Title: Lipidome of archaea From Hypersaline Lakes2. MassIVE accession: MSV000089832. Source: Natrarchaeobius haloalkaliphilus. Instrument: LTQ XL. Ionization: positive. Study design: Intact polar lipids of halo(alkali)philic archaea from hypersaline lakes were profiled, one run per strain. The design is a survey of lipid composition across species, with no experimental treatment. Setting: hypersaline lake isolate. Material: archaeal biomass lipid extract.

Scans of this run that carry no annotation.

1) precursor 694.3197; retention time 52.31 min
177.143 (192), 221.150 (254), 228.841 (57), 243.285 (70), 250.797 (53), 251.729 (296), 265.182 (168), 273.798 (200), 282.328 (85), 295.031 (67), 295.790 (120), 309.277 (57), 317.940 (70), 326.400 (89), 332.853 (89), 339.413 (171), 353.344 (112), 354.984 (237), 376.772 (177), 383.281 (62), 398.749 (89), 399.405 (64), 442.698 (80), 465.002 (71), 547.180 (73), 560.423 (147), 561.146 (75), 569.065 (999), 570.030 (154), 594.515 (77), 628.498 (90), 641.925 (68), 650.293 (236), 651.224 (76), 672.124 (205), 673.004 (55)

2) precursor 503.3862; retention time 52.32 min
133.097 (999), 134.158 (92), 175.197 (119), 177.150 (826), 219.111 (66), 221.128 (365), 222.167 (33), 223.220 (78), 224.186 (12), 263.116 (17), 265.253 (413), 266.276 (53), 267.333 (59), 283.159 (139), 309.258 (442), 310.291 (52), 311.307 (31), 327.302 (158), 353.268 (221), 354.319 (44), 371.334 (128), 372.388 (23), 397.347 (239), 398.321 (40), 415.317 (627), 416.374 (96), 441.303 (87), 442.419 (10), 459.394 (553), 460.367 (101), 483.199 (20), 485.301 (254), 486.426 (66)

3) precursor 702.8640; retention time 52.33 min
177.214 (79), 221.168 (102), 229.798 (108), 265.298 (87), 273.839 (137), 282.335 (43), 295.686 (71), 309.248 (80), 339.408 (68), 353.317 (43), 354.675 (52), 355.841 (36), 361.714 (35), 377.000 (112), 383.123 (84), 383.991 (39), 398.811 (94), 420.941 (98), 471.292 (36), 494.041 (46), 516.444 (39), 559.757 (45), 560.473 (49), 569.105 (619), 570.119 (86), 596.973 (40), 640.848 (51), 649.977 (78), 650.727 (120), 672.282 (130), 673.217 (69), 679.469 (36), 685.562 (37), 694.258 (999), 695.338 (79), 696.606 (32)

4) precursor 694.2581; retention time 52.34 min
177.049 (342), 199.202 (216), 251.728 (406), 252.888 (93), 265.302 (93), 273.862 (476), 282.308 (160), 286.708 (72), 295.895 (179), 309.289 (74), 324.332 (127), 353.329 (145), 354.818 (135), 371.457 (68), 377.008 (218), 383.216 (79), 397.467 (92), 398.720 (199), 427.697 (75), 442.880 (208), 443.511 (85), 464.448 (129), 471.226 (110), 506.571 (111), 525.633 (91), 550.554 (143), 559.215 (91), 569.054 (999), 570.169 (71), 574.949 (127), 584.058 (75), 640.974 (155), 650.051 (339), 652.251 (69), 672.256 (243), 673.391 (110)

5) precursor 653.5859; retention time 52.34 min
177.172 (91), 221.221 (107), 229.888 (115), 251.852 (111), 265.187 (74), 285.219 (96), 295.698 (71), 305.960 (80), 309.323 (47), 317.800 (71), 326.259 (39), 327.968 (153), 329.253 (119), 349.766 (96), 371.704 (99), 372.395 (41), 393.912 (98), 405.992 (34), 415.959 (67), 450.126 (39), 538.319 (46), 547.188 (584), 548.144 (67), 579.237 (35), 591.707 (42), 601.148 (143), 602.160 (34), 623.036 (90), 623.718 (71), 635.475 (105), 636.460 (112), 637.673 (46), 642.706 (34), 644.317 (57), 644.951 (999), 645.693 (533)

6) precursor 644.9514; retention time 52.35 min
133.165 (79), 177.207 (61), 221.200 (119), 243.221 (80), 251.851 (290), 273.957 (92), 282.134 (40), 295.805 (117), 305.757 (120), 309.274 (87), 317.671 (87), 326.329 (55), 327.842 (361), 329.295 (127), 339.668 (43), 349.926 (186), 371.756 (243), 372.699 (49), 391.108 (46), 397.007 (77), 413.317 (37), 452.411 (68), 494.452 (67), 503.230 (45), 538.310 (151), 547.106 (999), 548.128 (50), 549.547 (78), 578.974 (58), 591.725 (49), 593.327 (42), 601.195 (425), 614.083 (41), 622.898 (263), 633.805 (46), 639.600 (62)

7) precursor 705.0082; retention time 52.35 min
177.224 (35), 221.202 (29), 229.783 (22), 243.271 (19), 251.846 (28), 265.300 (25), 273.802 (41), 282.332 (11), 309.265 (23), 317.838 (22), 326.307 (12), 353.301 (15), 354.716 (21), 376.806 (19), 383.455 (28), 397.259 (13), 398.742 (15), 420.805 (18), 559.639 (14), 560.591 (18), 569.117 (158), 570.159 (41), 605.994 (11), 641.137 (22), 650.100 (37), 671.936 (13), 672.759 (28), 685.760 (30), 694.215 (999), 695.251 (326), 696.401 (48)

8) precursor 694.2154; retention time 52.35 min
199.171 (66), 221.185 (263), 229.753 (135), 265.251 (115), 273.783 (143), 282.322 (119), 295.029 (62), 295.814 (246), 309.099 (81), 317.778 (104), 326.343 (99), 327.356 (84), 339.279 (130), 353.161 (76), 354.737 (226), 376.973 (259), 397.404 (63), 398.694 (146), 399.489 (54), 420.881 (71), 515.411 (75), 516.237 (116), 537.553 (57), 550.595 (84), 560.490 (193), 569.102 (999), 570.090 (126), 603.460 (62), 628.670 (72), 642.237 (61), 647.241 (64), 649.748 (196), 650.588 (53), 672.223 (226), 673.250 (82), 679.420 (73)

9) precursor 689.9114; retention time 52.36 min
177.139 (67), 221.208 (92), 229.828 (73), 251.728 (140), 265.210 (75), 282.153 (51), 295.869 (80), 309.314 (50), 313.381 (78), 317.836 (61), 319.795 (48), 342.146 (78), 353.214 (40), 357.311 (89), 363.687 (81), 364.347 (48), 385.926 (79), 397.398 (36), 407.988 (70), 560.713 (48), 569.138 (466), 570.063 (61), 583.994 (47), 606.224 (38), 628.094 (76), 636.930 (85), 637.771 (61), 659.222 (127), 660.087 (45), 671.034 (90), 671.897 (40), 672.512 (54), 673.121 (63), 680.220 (51), 681.229 (999), 682.186 (85)

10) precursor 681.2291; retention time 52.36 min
177.166 (225), 199.228 (91), 207.871 (56), 221.191 (215), 222.086 (96), 223.203 (43), 229.750 (226), 240.269 (49), 243.235 (76), 267.236 (85), 273.839 (105), 282.354 (70), 295.947 (95), 309.219 (82), 317.396 (71), 318.207 (53), 341.702 (187), 342.343 (115), 353.399 (106), 357.206 (139), 363.828 (205), 385.805 (98), 397.307 (102), 427.098 (62), 485.259 (81), 493.866 (70), 524.805 (120), 546.729 (161), 549.158 (48), 560.517 (87), 561.753 (72), 568.998 (999), 593.208 (81), 606.310 (62), 637.127 (202), 659.086 (232)

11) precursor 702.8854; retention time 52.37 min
207.777 (43), 221.178 (144), 252.294 (56), 265.325 (45), 273.816 (117), 296.280 (30), 309.330 (44), 317.998 (40), 339.301 (96), 340.200 (30), 353.307 (48), 355.405 (45), 376.718 (71), 383.363 (72), 397.312 (35), 398.910 (90), 515.547 (38), 516.364 (32), 547.089 (38), 560.150 (57), 568.988 (322), 569.668 (268), 574.908 (34), 618.747 (33), 619.443 (36), 628.183 (37), 640.853 (38), 650.106 (112), 650.928 (69), 672.192 (139), 673.101 (41), 679.319 (35), 685.046 (53), 686.137 (79), 694.236 (999), 695.190 (89)

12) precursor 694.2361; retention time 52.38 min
177.140 (74), 183.109 (51), 208.118 (105), 221.171 (134), 251.959 (193), 265.235 (86), 272.927 (61), 273.803 (113), 295.809 (71), 326.253 (51), 332.974 (63), 353.425 (56), 354.684 (178), 377.261 (218), 383.415 (103), 398.829 (89), 420.746 (42), 421.360 (54), 486.439 (43), 509.111 (90), 516.199 (73), 531.162 (55), 537.970 (37), 559.971 (311), 561.114 (85), 569.069 (999), 573.458 (61), 574.959 (47), 594.657 (88), 603.690 (54), 617.541 (39), 634.440 (67), 647.310 (53), 650.042 (171), 652.769 (46), 672.089 (152)

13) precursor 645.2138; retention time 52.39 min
133.062 (141), 177.107 (118), 221.222 (289), 242.823 (82), 251.193 (140), 251.981 (90), 265.218 (169), 273.868 (163), 285.341 (95), 305.832 (81), 309.262 (153), 317.858 (54), 327.284 (73), 327.962 (374), 329.317 (104), 349.743 (202), 353.218 (59), 371.742 (299), 391.468 (54), 393.764 (178), 405.777 (66), 415.935 (101), 438.148 (48), 452.526 (69), 496.432 (62), 505.319 (50), 525.570 (70), 538.225 (130), 547.031 (999), 551.199 (56), 592.614 (82), 593.421 (62), 601.076 (213), 601.733 (75), 622.851 (185), 623.704 (51)

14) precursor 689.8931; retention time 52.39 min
177.117 (107), 207.859 (42), 221.200 (128), 265.274 (89), 273.757 (144), 282.165 (50), 295.889 (96), 309.248 (66), 313.324 (116), 317.828 (57), 319.915 (52), 326.376 (52), 341.903 (195), 353.323 (45), 357.207 (122), 364.036 (151), 385.967 (169), 407.720 (79), 524.651 (57), 547.059 (57), 560.072 (55), 569.140 (569), 570.106 (103), 584.047 (47), 615.162 (43), 627.947 (45), 637.229 (161), 638.147 (42), 659.251 (189), 660.158 (46), 671.248 (159), 672.427 (151), 673.187 (49), 679.238 (45), 680.986 (999), 681.668 (470)

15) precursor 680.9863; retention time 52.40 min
177.160 (102), 206.934 (54), 207.826 (65), 221.241 (282), 229.820 (144), 265.269 (144), 283.284 (56), 295.918 (183), 309.229 (66), 319.694 (112), 339.912 (49), 341.902 (265), 357.161 (96), 363.828 (330), 385.961 (197), 397.187 (84), 427.752 (50), 430.046 (76), 441.365 (71), 480.696 (55), 507.436 (50), 516.084 (105), 517.822 (71), 537.930 (86), 552.984 (53), 569.048 (999), 577.230 (69), 584.756 (52), 605.763 (51), 612.511 (56), 615.326 (49), 634.775 (68), 637.156 (363), 659.155 (221), 670.194 (59), 671.200 (82)

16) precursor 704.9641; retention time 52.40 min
177.181 (46), 221.237 (47), 229.837 (45), 243.220 (18), 251.831 (64), 265.186 (26), 273.724 (47), 309.251 (20), 339.401 (52), 353.298 (23), 354.814 (35), 376.912 (49), 377.804 (17), 383.366 (33), 397.327 (17), 398.923 (40), 400.069 (17), 420.797 (28), 471.946 (25), 559.612 (17), 560.321 (21), 568.932 (156), 569.585 (115), 570.685 (19), 597.261 (17), 628.286 (21), 650.298 (60), 651.132 (35), 672.335 (53), 673.016 (21), 685.285 (26), 685.945 (24), 686.796 (17), 694.001 (906), 694.781 (999), 695.888 (150)

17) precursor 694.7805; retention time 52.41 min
177.175 (137), 199.201 (102), 223.273 (49), 229.884 (245), 251.716 (193), 265.235 (197), 273.697 (135), 296.334 (52), 308.924 (47), 317.759 (59), 326.142 (65), 339.233 (124), 354.960 (165), 355.876 (82), 377.026 (251), 383.439 (81), 399.200 (122), 415.264 (78), 420.858 (98), 442.910 (109), 464.886 (74), 471.766 (80), 515.973 (48), 530.920 (54), 552.757 (54), 560.565 (96), 561.573 (68), 569.077 (999), 569.983 (139), 628.261 (59), 640.916 (58), 648.510 (59), 650.045 (140), 650.818 (88), 672.183 (215), 679.661 (63)

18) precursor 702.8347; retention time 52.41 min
177.137 (151), 199.168 (66), 221.173 (123), 243.260 (55), 251.749 (167), 265.164 (124), 273.740 (134), 282.280 (75), 295.849 (190), 309.279 (83), 317.720 (65), 339.339 (93), 340.038 (110), 353.195 (56), 355.022 (103), 377.022 (166), 383.274 (127), 384.183 (54), 399.352 (89), 465.013 (76), 493.906 (59), 506.427 (59), 515.598 (56), 550.656 (52), 552.890 (62), 560.406 (65), 569.145 (824), 570.065 (154), 640.848 (55), 647.322 (56), 650.268 (185), 672.380 (232), 685.075 (56), 685.729 (90), 694.023 (999), 694.658 (618)

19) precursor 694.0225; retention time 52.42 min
161.161 (54), 177.182 (257), 207.090 (61), 229.835 (114), 238.214 (73), 239.043 (59), 243.254 (149), 256.168 (65), 265.291 (120), 273.739 (166), 326.257 (92), 339.093 (164), 339.907 (229), 353.118 (102), 354.179 (62), 354.835 (210), 371.325 (104), 376.905 (113), 383.137 (122), 397.223 (119), 420.800 (71), 464.957 (121), 470.951 (93), 471.998 (223), 546.967 (61), 568.951 (999), 569.642 (113), 570.698 (70), 618.999 (57), 641.639 (61), 647.481 (78), 650.378 (168), 653.676 (76), 671.820 (124), 672.487 (105), 679.453 (56)

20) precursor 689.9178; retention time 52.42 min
177.218 (118), 229.787 (134), 251.820 (122), 265.189 (70), 273.829 (92), 295.780 (75), 309.233 (77), 313.321 (82), 317.762 (87), 319.881 (71), 326.310 (39), 339.676 (43), 341.935 (151), 353.345 (54), 357.215 (120), 364.080 (149), 385.813 (89), 407.761 (94), 429.881 (58), 472.007 (44), 524.521 (49), 538.078 (67), 560.153 (45), 561.400 (41), 569.143 (558), 570.117 (97), 615.354 (39), 637.019 (94), 637.695 (111), 649.958 (42), 659.367 (145), 671.242 (95), 671.955 (52), 672.592 (89), 680.940 (999), 681.753 (506)

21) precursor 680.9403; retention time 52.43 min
177.052 (286), 221.177 (318), 229.828 (139), 243.053 (78), 251.838 (417), 265.279 (202), 273.968 (267), 294.837 (85), 295.873 (74), 309.266 (115), 313.215 (247), 317.722 (126), 319.877 (131), 326.331 (238), 341.739 (741), 353.217 (230), 357.314 (267), 363.811 (649), 383.736 (122), 385.966 (245), 388.395 (77), 405.446 (71), 407.754 (130), 429.940 (125), 488.844 (108), 524.785 (173), 548.961 (70), 560.287 (331), 568.926 (999), 569.815 (476), 605.684 (230), 636.917 (275), 637.567 (68), 658.988 (503), 659.780 (331), 670.228 (126)

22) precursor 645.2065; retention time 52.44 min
199.186 (63), 221.131 (267), 229.938 (168), 243.193 (60), 250.736 (48), 265.279 (129), 274.021 (140), 282.090 (63), 295.793 (86), 305.733 (221), 309.299 (165), 327.705 (219), 329.389 (103), 340.397 (52), 349.773 (275), 353.290 (84), 371.884 (203), 393.801 (168), 397.343 (53), 405.958 (51), 427.814 (57), 481.748 (54), 496.489 (71), 503.048 (80), 538.567 (220), 547.016 (999), 547.926 (83), 557.324 (54), 578.864 (65), 591.633 (109), 600.908 (226), 601.669 (66), 623.028 (228), 623.717 (59), 634.845 (77), 635.618 (51)

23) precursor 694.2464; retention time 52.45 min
221.219 (225), 223.183 (43), 243.167 (52), 251.884 (185), 265.242 (70), 283.197 (42), 295.836 (121), 309.299 (88), 317.718 (81), 332.683 (62), 339.343 (139), 340.397 (77), 353.285 (70), 354.799 (175), 370.401 (54), 376.798 (197), 377.674 (69), 383.383 (104), 397.234 (60), 398.841 (138), 416.275 (42), 432.236 (43), 464.910 (73), 520.553 (46), 550.445 (85), 551.774 (61), 560.307 (140), 569.122 (999), 570.017 (121), 594.690 (69), 604.450 (46), 628.385 (42), 647.313 (66), 650.277 (240), 651.136 (74), 672.244 (255)

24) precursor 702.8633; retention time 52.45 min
177.163 (106), 207.806 (63), 221.258 (146), 229.816 (129), 251.958 (137), 265.142 (107), 273.817 (147), 282.354 (45), 296.289 (49), 317.721 (65), 326.348 (51), 339.354 (126), 353.189 (83), 355.069 (95), 376.762 (98), 383.273 (130), 397.457 (46), 398.715 (88), 420.912 (97), 449.973 (43), 471.981 (74), 494.057 (58), 506.575 (44), 508.069 (44), 568.917 (434), 569.652 (301), 641.005 (73), 647.211 (54), 650.643 (215), 652.617 (41), 672.025 (131), 672.860 (123), 684.846 (47), 685.706 (122), 694.003 (999), 694.720 (494)

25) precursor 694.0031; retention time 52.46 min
177.190 (240), 179.175 (115), 207.768 (88), 221.138 (277), 229.835 (180), 243.208 (145), 251.792 (309), 265.257 (170), 273.961 (143), 277.044 (71), 282.352 (128), 283.343 (172), 295.773 (162), 309.274 (88), 353.322 (76), 354.890 (152), 361.959 (84), 376.775 (210), 398.807 (317), 445.438 (85), 515.052 (85), 516.019 (161), 524.727 (113), 550.470 (100), 559.558 (71), 560.554 (353), 564.517 (76), 569.107 (999), 570.138 (142), 583.944 (89), 606.149 (83), 608.616 (78), 628.151 (101), 650.245 (327), 652.439 (74), 672.306 (377)

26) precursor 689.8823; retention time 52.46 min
177.206 (124), 221.204 (140), 251.852 (171), 265.152 (100), 273.804 (130), 282.318 (43), 309.201 (89), 313.340 (87), 319.825 (72), 326.357 (41), 339.818 (51), 342.030 (159), 353.322 (48), 357.216 (120), 363.962 (176), 385.350 (43), 386.043 (120), 397.187 (60), 407.719 (67), 427.906 (54), 429.691 (59), 524.612 (47), 547.365 (41), 569.156 (672), 569.977 (56), 577.414 (44), 615.256 (45), 628.032 (52), 637.264 (205), 659.195 (163), 660.024 (69), 671.294 (119), 672.384 (107), 673.068 (58), 680.982 (999), 681.680 (513)

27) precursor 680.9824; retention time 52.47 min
177.189 (224), 199.180 (119), 221.251 (158), 251.731 (384), 265.296 (87), 273.899 (117), 295.700 (290), 309.291 (145), 313.305 (75), 318.215 (60), 319.935 (154), 341.832 (391), 351.333 (63), 357.229 (128), 363.945 (453), 371.424 (66), 383.793 (86), 385.093 (92), 386.114 (130), 405.705 (68), 407.786 (61), 441.106 (61), 473.705 (74), 485.204 (89), 495.114 (125), 523.550 (59), 524.527 (149), 533.286 (70), 569.066 (999), 569.941 (137), 570.850 (85), 591.638 (76), 621.572 (79), 637.921 (64), 659.260 (302), 671.110 (64)

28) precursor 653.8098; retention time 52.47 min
133.083 (23), 177.183 (44), 207.842 (37), 221.142 (59), 229.789 (55), 243.113 (21), 265.284 (34), 273.768 (79), 282.309 (26), 285.275 (49), 295.695 (53), 305.894 (41), 309.294 (47), 317.671 (24), 327.880 (99), 329.257 (71), 349.964 (100), 353.316 (25), 371.903 (79), 394.004 (77), 471.973 (24), 525.949 (21), 538.655 (23), 546.958 (247), 547.673 (188), 591.787 (28), 601.168 (92), 623.205 (90), 624.173 (26), 634.786 (34), 635.680 (83), 636.547 (54), 637.283 (44), 644.107 (32), 645.162 (999), 646.148 (113)

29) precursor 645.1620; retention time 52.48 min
133.142 (58), 207.807 (96), 221.239 (76), 229.817 (146), 238.255 (45), 251.810 (91), 265.217 (59), 273.744 (173), 294.992 (51), 295.850 (53), 305.695 (131), 309.360 (92), 326.359 (58), 327.688 (231), 329.168 (235), 330.333 (57), 349.859 (182), 371.822 (132), 393.756 (69), 397.326 (51), 415.832 (69), 428.168 (52), 437.788 (58), 461.017 (76), 493.900 (45), 503.194 (99), 538.534 (110), 540.603 (47), 547.067 (999), 549.425 (45), 592.000 (72), 601.176 (144), 614.072 (53), 623.100 (221), 624.112 (46), 635.655 (45)

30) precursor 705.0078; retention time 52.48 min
177.180 (41), 243.249 (22), 265.259 (47), 273.860 (49), 282.255 (17), 283.264 (16), 295.943 (31), 309.248 (24), 317.788 (37), 338.931 (20), 353.294 (25), 354.731 (37), 376.941 (47), 383.370 (34), 399.428 (34), 405.830 (18), 420.798 (36), 427.477 (19), 471.863 (16), 493.966 (16), 515.980 (18), 559.507 (21), 560.619 (27), 569.190 (220), 570.173 (43), 575.199 (20), 628.445 (33), 650.301 (66), 652.305 (17), 672.281 (45), 685.364 (29), 686.350 (31), 694.053 (999), 694.755 (996), 695.824 (121), 696.779 (17)

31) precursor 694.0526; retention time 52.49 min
177.199 (139), 207.832 (91), 221.134 (233), 243.244 (58), 251.782 (139), 265.215 (118), 273.949 (199), 283.283 (53), 296.272 (45), 309.283 (77), 317.703 (55), 326.367 (51), 353.326 (65), 354.892 (102), 377.085 (163), 383.398 (111), 398.956 (101), 405.856 (59), 420.664 (82), 432.408 (46), 464.975 (49), 471.771 (77), 550.764 (50), 551.875 (117), 552.781 (43), 559.476 (62), 560.419 (127), 569.078 (999), 570.093 (73), 594.708 (72), 603.334 (47), 628.454 (41), 640.898 (48), 647.249 (87), 650.130 (214), 672.334 (424)

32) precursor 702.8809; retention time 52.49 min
177.202 (84), 221.277 (115), 229.841 (92), 251.810 (94), 265.286 (55), 295.677 (87), 309.352 (55), 317.813 (47), 326.342 (36), 339.384 (87), 353.257 (42), 354.705 (51), 376.998 (95), 383.441 (80), 398.763 (81), 420.802 (72), 427.021 (30), 449.686 (34), 493.918 (29), 515.784 (44), 546.811 (32), 559.431 (35), 560.546 (36), 568.912 (354), 569.691 (174), 596.835 (32), 628.408 (47), 641.074 (53), 649.961 (54), 650.589 (71), 652.628 (30), 671.983 (84), 672.852 (64), 685.649 (58), 694.221 (999), 695.215 (82)

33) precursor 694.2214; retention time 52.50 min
207.863 (80), 221.196 (206), 222.157 (49), 243.216 (103), 265.229 (106), 273.767 (84), 287.115 (65), 296.336 (70), 309.298 (89), 317.150 (58), 318.302 (77), 326.366 (54), 327.211 (54), 333.071 (55), 339.416 (91), 354.857 (208), 377.094 (166), 397.980 (92), 419.232 (59), 441.381 (116), 449.780 (50), 485.965 (63), 493.999 (54), 506.545 (114), 508.836 (75), 552.850 (107), 560.514 (132), 568.911 (999), 569.728 (213), 591.464 (53), 594.685 (56), 596.800 (65), 638.670 (71), 649.959 (185), 672.181 (256), 672.927 (174)

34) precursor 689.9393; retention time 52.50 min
177.072 (106), 221.126 (145), 265.274 (65), 273.837 (116), 295.858 (129), 309.178 (106), 313.385 (117), 317.705 (61), 319.771 (74), 326.328 (70), 341.884 (202), 353.218 (72), 357.189 (106), 364.009 (224), 385.980 (140), 397.240 (55), 407.830 (46), 472.131 (39), 493.827 (55), 524.660 (66), 547.066 (78), 560.950 (39), 569.159 (735), 570.102 (124), 614.970 (42), 627.918 (54), 637.240 (169), 638.270 (48), 652.532 (42), 659.242 (178), 660.237 (68), 671.203 (96), 672.242 (146), 673.217 (78), 681.026 (999), 681.690 (647)

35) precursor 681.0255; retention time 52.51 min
161.079 (141), 177.109 (410), 221.249 (533), 229.752 (323), 251.072 (88), 251.848 (277), 265.204 (302), 295.827 (103), 309.220 (179), 313.289 (153), 317.715 (92), 319.934 (119), 341.796 (817), 353.095 (123), 357.176 (299), 363.809 (246), 364.412 (190), 371.254 (140), 383.853 (93), 385.805 (233), 404.875 (86), 427.810 (85), 524.669 (233), 559.711 (97), 560.449 (107), 561.684 (149), 568.977 (999), 571.083 (141), 583.992 (121), 615.092 (189), 627.850 (129), 637.263 (599), 638.153 (201), 652.653 (295), 659.232 (330), 659.964 (87)

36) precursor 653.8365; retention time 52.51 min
177.162 (56), 221.212 (79), 251.825 (79), 265.162 (48), 273.823 (74), 285.354 (60), 295.871 (90), 305.812 (36), 309.233 (35), 326.346 (28), 327.928 (124), 329.218 (96), 349.994 (115), 353.335 (33), 371.685 (80), 393.720 (39), 415.791 (33), 437.961 (25), 481.515 (33), 503.248 (29), 505.255 (26), 525.163 (42), 537.912 (26), 538.616 (31), 547.120 (343), 548.039 (68), 591.750 (45), 601.162 (119), 602.229 (29), 623.222 (103), 634.068 (35), 635.409 (134), 636.336 (91), 637.355 (69), 645.026 (999), 645.653 (493)

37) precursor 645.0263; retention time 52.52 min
133.076 (120), 207.767 (105), 221.061 (321), 229.816 (201), 243.224 (70), 265.057 (144), 282.323 (109), 283.202 (91), 285.306 (224), 305.811 (204), 317.756 (123), 327.854 (512), 329.365 (122), 350.015 (409), 371.827 (195), 393.721 (238), 397.335 (85), 415.780 (111), 419.339 (59), 450.171 (85), 481.090 (69), 503.326 (62), 525.169 (93), 538.431 (150), 540.452 (80), 546.888 (999), 547.612 (256), 570.338 (69), 579.141 (107), 584.395 (60), 591.762 (85), 592.632 (59), 600.946 (255), 601.825 (183), 623.142 (331), 635.277 (151)

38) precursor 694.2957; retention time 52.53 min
177.212 (163), 221.281 (219), 251.831 (212), 265.203 (50), 282.257 (56), 296.347 (37), 309.281 (65), 326.400 (114), 327.296 (41), 332.811 (39), 339.391 (95), 353.313 (63), 355.005 (218), 377.045 (154), 381.227 (39), 383.249 (116), 398.767 (98), 443.340 (65), 472.396 (59), 507.282 (62), 531.845 (44), 552.814 (50), 560.369 (117), 561.274 (47), 569.250 (999), 570.307 (121), 575.236 (74), 594.571 (38), 628.468 (65), 638.782 (52), 640.795 (54), 650.294 (130), 651.054 (70), 652.620 (48), 672.300 (245), 679.495 (38)

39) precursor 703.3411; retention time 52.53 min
177.146 (43), 221.215 (78), 229.773 (54), 251.854 (85), 265.268 (52), 273.872 (68), 309.299 (24), 317.716 (31), 327.176 (20), 339.323 (67), 353.325 (30), 354.828 (31), 376.721 (51), 383.406 (58), 398.738 (43), 420.977 (39), 443.146 (21), 515.671 (23), 530.980 (20), 553.070 (26), 559.493 (42), 560.598 (30), 568.927 (229), 569.720 (160), 570.628 (24), 628.351 (36), 641.148 (32), 650.208 (80), 651.313 (22), 672.032 (43), 672.681 (60), 684.958 (30), 685.741 (28), 693.088 (24), 694.210 (999), 695.196 (81)

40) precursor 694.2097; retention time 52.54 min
177.202 (174), 199.254 (68), 221.186 (211), 228.886 (56), 229.748 (198), 251.803 (72), 265.283 (68), 272.964 (94), 273.790 (127), 282.309 (89), 309.299 (80), 327.267 (51), 339.376 (243), 353.327 (106), 354.813 (181), 376.764 (224), 383.210 (91), 399.067 (94), 420.916 (83), 445.439 (91), 486.002 (52), 494.443 (55), 506.427 (53), 515.653 (143), 516.364 (113), 529.125 (68), 560.426 (139), 561.074 (94), 569.093 (999), 591.504 (61), 603.614 (67), 647.444 (61), 650.192 (295), 672.157 (179), 673.030 (48), 679.406 (47)
